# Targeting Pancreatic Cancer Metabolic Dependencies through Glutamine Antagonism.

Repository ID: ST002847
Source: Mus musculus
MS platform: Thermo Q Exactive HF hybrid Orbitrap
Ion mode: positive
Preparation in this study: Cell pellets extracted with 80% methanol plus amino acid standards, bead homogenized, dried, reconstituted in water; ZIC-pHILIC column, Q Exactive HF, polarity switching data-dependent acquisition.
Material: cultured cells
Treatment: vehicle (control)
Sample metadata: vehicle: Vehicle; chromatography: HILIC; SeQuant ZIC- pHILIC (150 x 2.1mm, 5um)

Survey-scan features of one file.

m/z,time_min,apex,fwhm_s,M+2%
262.143,2.74,4.8e4,20,-
330.185,2.74,4.2e4,14,-
326.196,2.74,4.0e4,8,-
77.990,2.74,3.5e4,22,-
550.385,2.76,1.9e5,35,-
384.295,2.76,1.6e5,19,-
78.036,2.76,1.5e5,14,-
171.138,2.76,1.2e5,21,-
78.024,2.76,1.2e5,25,-
228.232,2.76,1.1e5,38,-
599.317,2.76,1.0e5,26,-
255.122,2.76,9.3e4,13,-
378.320,2.76,6.4e4,19,-
385.292,2.76,6.2e4,26,-
584.523,2.76,6.0e4,44,-
246.152,2.76,5.5e4,8,-
121.929,2.76,5.4e4,17,-
251.000,2.76,5.0e4,9,-
232.169,2.76,3.8e4,15,-
121.912,2.79,2.3e5,22,-
121.891,2.79,1.8e5,14,-
583.323,2.79,1.6e5,28,-
78.013,2.79,1.6e5,11,-
256.227,2.79,1.3e5,27,-
581.307,2.79,1.2e5,33,-
249.185,2.79,8.3e4,42,-
249.206,2.79,7.6e4,15,-
149.056,2.79,6.9e4,17,-
520.339,2.79,5.5e4,34,-
452.220,2.79,4.2e4,11,-
172.115,2.81,2.4e5,22,-
175.148,2.81,2.2e5,23,-
200.201,2.81,1.9e5,19,-
163.075,2.81,1.3e5,14,-
328.211,2.81,1.0e5,13,-
498.344,2.81,7.4e4,26,-
331.002,2.81,6.9e4,36,-
195.101,2.81,6.8e4,17,-
78.027,2.81,6.5e4,32,-
93.070,2.81,6.1e4,37,-
